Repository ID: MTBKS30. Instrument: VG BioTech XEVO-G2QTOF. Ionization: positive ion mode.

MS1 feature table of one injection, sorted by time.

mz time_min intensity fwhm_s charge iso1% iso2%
477.124 2.08 1.5e2 1 - - -
239.177 2.08 1.3e2 2 - - -
582.159 2.08 1.0e2 3 - - -
114.054 2.09 2.0e2 4 - - -
292.051 2.09 1.8e2 1 - - -
153.126 2.09 1.3e2 2 - - -
271.068 2.09 3.2e2 1 - - -
308.094 2.09 2.5e2 2 - - -
186.958 2.09 2.4e2 2 - - -
158.001 2.09 1.3e2 3 - - -
540.138 2.09 1.2e2 6 - - -
130.046 2.09 1.2e2 2 - - -
304.085 2.09 1.4e2 2 - - -
139.002 2.10 2.6e2 2 - - -
171.992 2.10 2.2e2 3 - - -
540.128 2.10 1.2e2 1 - - -
130.049 2.10 1.1e2 2 - - -
149.080 2.10 3.0e2 2 - - -
184.134 2.10 2.0e2 3 - - -
606.254 2.10 1.4e2 3 - - -
242.989 2.10 1.2e2 1 - - -
383.190 2.11 2.0e2 1 - - -
176.094 2.11 1.5e2 2 - - -
184.127 2.11 1.2e2 2 - - -
111.020 2.11 2.9e2 1 - - -
128.947 2.11 2.0e2 1 - - -
103.075 2.11 1.9e2 2 - - -
154.989 2.11 1.6e2 1 - - -
184.986 2.11 1.4e2 4 - - -
182.988 2.12 3.6e2 2 - - -
113.060 2.12 3.0e2 4 - - -
308.088 2.12 1.8e2 2 - - -
311.124 2.12 1.2e2 2 - - -
157.017 2.12 1.1e2 2 - - -
110.019 2.12 2.9e2 2 - - -
160.096 2.12 1.7e2 3 - - -
539.123 2.12 1.6e2 2 - - -
190.047 2.12 1.5e2 2 - - -
111.007 2.12 1.1e2 4 - - -
159.960 2.12 1.1e2 2 - - -
